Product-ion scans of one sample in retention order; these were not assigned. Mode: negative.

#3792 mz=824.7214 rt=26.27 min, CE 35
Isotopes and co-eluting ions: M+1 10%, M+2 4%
m/z = 145.8741 rel_int = 10 | m/z = 188.9372 rel_int = 35 | m/z = 206.9476 rel_int = 15 | m/z = 400.8659 rel_int = 17 | m/z = 506.8287 rel_int = 46 | m/z = 562.7795 rel_int = 12 | m/z = 612.7922 rel_int = 100 | m/z = 632.0250 rel_int = 12 | m/z = 718.7563 rel_int = 19

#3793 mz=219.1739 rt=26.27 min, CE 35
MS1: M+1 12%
m/z = 89.0470 rel_int = 1 | m/z = 219.1742 rel_int = 100

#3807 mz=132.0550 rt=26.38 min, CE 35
m/z = 59.0244 rel_int = 4 | m/z = 65.0131 rel_int = 5 | m/z = 106.0391 rel_int = 5 | m/z = 110.1342 rel_int = 5 | m/z = 115.9191 rel_int = 100

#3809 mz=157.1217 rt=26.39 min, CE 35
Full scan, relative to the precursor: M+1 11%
m/z = 102.1166 rel_int = 3 | m/z = 113.0592 rel_int = 8 | m/z = 130.0393 rel_int = 5 | m/z = 134.9718 rel_int = 4 | m/z = 144.0816 rel_int = 2 | m/z = 157.1219 rel_int = 100

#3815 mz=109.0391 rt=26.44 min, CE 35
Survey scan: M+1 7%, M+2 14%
m/z = 51.8943 rel_int = 62 | m/z = 56.2187 rel_int = 85 | m/z = 57.4859 rel_int = 68 | m/z = 68.9217 rel_int = 78 | m/z = 71.5574 rel_int = 90 | m/z = 86.4380 rel_int = 86 | m/z = 102.1947 rel_int = 100

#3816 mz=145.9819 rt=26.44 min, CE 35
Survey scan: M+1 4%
m/z = 56.9943 rel_int = 100 | m/z = 81.0445 rel_int = 47 | m/z = 105.0448 rel_int = 64 | m/z = 119.0232 rel_int = 65

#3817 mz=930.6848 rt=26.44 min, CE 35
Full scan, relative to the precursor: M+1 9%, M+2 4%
m/z = 86.9570 rel_int = 19 | m/z = 106.0166 rel_int = 17 | m/z = 130.8264 rel_int = 23 | m/z = 206.9490 rel_int = 26 | m/z = 257.0507 rel_int = 21 | m/z = 573.2599 rel_int = 22 | m/z = 612.7947 rel_int = 62 | m/z = 718.7570 rel_int = 100 | m/z = 728.5690 rel_int = 23 | m/z = 824.7192 rel_int = 33

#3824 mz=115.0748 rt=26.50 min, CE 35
m/z = 56.9943 rel_int = 5 | m/z = 59.9837 rel_int = 30 | m/z = 69.9505 rel_int = 6 | m/z = 71.0124 rel_int = 30 | m/z = 71.0487 rel_int = 19 | m/z = 115.0747 rel_int = 100

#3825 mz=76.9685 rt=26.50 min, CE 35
m/z = 59.9657 rel_int = 1 | m/z = 76.9685 rel_int = 100

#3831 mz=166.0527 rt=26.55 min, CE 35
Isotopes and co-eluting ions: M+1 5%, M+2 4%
m/z = 79.9558 rel_int = 38 | m/z = 80.9637 rel_int = 2 | m/z = 166.0528 rel_int = 100

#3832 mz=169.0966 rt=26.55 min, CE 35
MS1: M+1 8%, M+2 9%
m/z = 71.0123 rel_int = 6 | m/z = 80.9115 rel_int = 2 | m/z = 125.0959 rel_int = 5 | m/z = 154.8284 rel_int = 3 | m/z = 169.0966 rel_int = 100

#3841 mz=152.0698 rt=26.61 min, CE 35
m/z = 54.9603 rel_int = 45 | m/z = 55.9487 rel_int = 46 | m/z = 65.9421 rel_int = 56 | m/z = 67.9008 rel_int = 44 | m/z = 79.9554 rel_int = 54 | m/z = 97.9566 rel_int = 51 | m/z = 99.0700 rel_int = 52 | m/z = 130.1497 rel_int = 47 | m/z = 131.8841 rel_int = 50 | m/z = 152.0694 rel_int = 100

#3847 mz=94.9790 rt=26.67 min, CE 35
m/z = 76.9685 rel_int = 100 | m/z = 94.9790 rel_int = 80

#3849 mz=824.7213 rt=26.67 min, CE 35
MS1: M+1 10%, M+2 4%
m/z = 75.9839 rel_int = 9 | m/z = 91.9342 rel_int = 9 | m/z = 95.9782 rel_int = 10 | m/z = 110.0554 rel_int = 9 | m/z = 148.8494 rel_int = 9 | m/z = 188.9377 rel_int = 25 | m/z = 206.9484 rel_int = 23 | m/z = 212.9857 rel_int = 10 | m/z = 294.9014 rel_int = 12 | m/z = 506.8320 rel_int = 47 | m/z = 520.1705 rel_int = 11 | m/z = 577.2507 rel_int = 11 | m/z = 612.7936 rel_int = 100 | m/z = 718.7581 rel_int = 24

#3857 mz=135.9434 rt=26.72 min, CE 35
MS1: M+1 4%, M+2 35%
m/z = 62.0794 rel_int = 2 | m/z = 66.9525 rel_int = 2 | m/z = 109.0391 rel_int = 2 | m/z = 109.9404 rel_int = 100 | m/z = 135.9435 rel_int = 63

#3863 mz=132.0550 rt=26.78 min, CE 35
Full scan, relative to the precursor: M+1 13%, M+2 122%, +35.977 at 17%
m/z = 65.0132 rel_int = 5 | m/z = 79.0371 rel_int = 4 | m/z = 106.0393 rel_int = 6 | m/z = 108.1198 rel_int = 5 | m/z = 115.9191 rel_int = 100

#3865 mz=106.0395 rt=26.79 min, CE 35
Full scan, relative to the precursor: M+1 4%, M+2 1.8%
m/z = 61.0620 rel_int = 1 | m/z = 64.0178 rel_int = 8 | m/z = 65.0130 rel_int = 11 | m/z = 106.0395 rel_int = 100

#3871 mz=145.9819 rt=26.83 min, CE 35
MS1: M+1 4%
m/z = 56.9944 rel_int = 71 | m/z = 81.9890 rel_int = 81 | m/z = 96.9767 rel_int = 100 | m/z = 97.0828 rel_int = 80

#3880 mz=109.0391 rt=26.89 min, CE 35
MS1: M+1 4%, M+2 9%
m/z = 50.2937 rel_int = 76 | m/z = 51.8299 rel_int = 80 | m/z = 53.9536 rel_int = 84 | m/z = 54.3489 rel_int = 77 | m/z = 75.0691 rel_int = 91 | m/z = 82.2393 rel_int = 96 | m/z = 85.5571 rel_int = 100

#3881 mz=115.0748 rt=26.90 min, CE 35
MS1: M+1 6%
m/z = 56.9943 rel_int = 8 | m/z = 59.9838 rel_int = 32 | m/z = 71.0123 rel_int = 24 | m/z = 71.0487 rel_int = 18 | m/z = 85.0637 rel_int = 7 | m/z = 115.0748 rel_int = 100

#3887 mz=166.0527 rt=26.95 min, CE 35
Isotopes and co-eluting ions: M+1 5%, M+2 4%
m/z = 79.9557 rel_int = 35 | m/z = 80.9636 rel_int = 3 | m/z = 166.0527 rel_int = 100

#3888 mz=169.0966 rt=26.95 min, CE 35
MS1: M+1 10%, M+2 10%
m/z = 58.0758 rel_int = 2 | m/z = 71.0123 rel_int = 8 | m/z = 77.9619 rel_int = 2 | m/z = 125.0960 rel_int = 5 | m/z = 169.0967 rel_int = 100

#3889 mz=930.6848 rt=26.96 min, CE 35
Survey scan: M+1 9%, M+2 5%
m/z = 244.1490 rel_int = 28 | m/z = 308.3237 rel_int = 23 | m/z = 582.2478 rel_int = 26 | m/z = 612.7961 rel_int = 57 | m/z = 626.9077 rel_int = 32 | m/z = 718.7545 rel_int = 100 | m/z = 891.6110 rel_int = 29

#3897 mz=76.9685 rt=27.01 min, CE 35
m/z = 75.9606 rel_int = 8 | m/z = 76.9685 rel_int = 100

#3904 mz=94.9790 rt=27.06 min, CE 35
m/z = 76.9685 rel_int = 100 | m/z = 94.9790 rel_int = 87

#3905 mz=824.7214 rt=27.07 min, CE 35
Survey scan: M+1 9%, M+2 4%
m/z = 85.0682 rel_int = 8 | m/z = 129.0156 rel_int = 9 | m/z = 147.8380 rel_int = 8 | m/z = 188.9372 rel_int = 22 | m/z = 199.2075 rel_int = 12 | m/z = 201.8539 rel_int = 9 | m/z = 206.9482 rel_int = 21 | m/z = 400.8651 rel_int = 12 | m/z = 506.8287 rel_int = 35 | m/z = 612.7951 rel_int = 100 | m/z = 718.7584 rel_int = 21

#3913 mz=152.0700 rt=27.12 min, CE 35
m/z = 74.0548 rel_int = 63 | m/z = 129.9397 rel_int = 71 | m/z = 152.0695 rel_int = 100

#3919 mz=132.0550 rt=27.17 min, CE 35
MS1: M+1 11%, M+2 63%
m/z = 65.0130 rel_int = 6 | m/z = 66.4428 rel_int = 5 | m/z = 69.5470 rel_int = 5 | m/z = 70.4241 rel_int = 4 | m/z = 72.5588 rel_int = 5 | m/z = 79.8239 rel_int = 4 | m/z = 115.9191 rel_int = 100

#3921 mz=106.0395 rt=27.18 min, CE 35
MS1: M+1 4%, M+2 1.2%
m/z = 60.9965 rel_int = 1 | m/z = 64.0177 rel_int = 8 | m/z = 65.0130 rel_int = 13 | m/z = 106.0395 rel_int = 100

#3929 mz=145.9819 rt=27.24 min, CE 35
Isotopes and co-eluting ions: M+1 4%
m/z = 56.9942 rel_int = 66 | m/z = 65.9947 rel_int = 92 | m/z = 105.0440 rel_int = 100 | m/z = 130.9037 rel_int = 83

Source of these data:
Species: Mus musculus
Acquired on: Thermo Q Exactive Orbitrap
Study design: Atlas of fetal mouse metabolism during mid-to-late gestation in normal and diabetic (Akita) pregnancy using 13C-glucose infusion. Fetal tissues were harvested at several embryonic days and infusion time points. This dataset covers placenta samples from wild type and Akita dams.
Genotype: wild type
Method: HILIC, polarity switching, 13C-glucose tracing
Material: placenta
This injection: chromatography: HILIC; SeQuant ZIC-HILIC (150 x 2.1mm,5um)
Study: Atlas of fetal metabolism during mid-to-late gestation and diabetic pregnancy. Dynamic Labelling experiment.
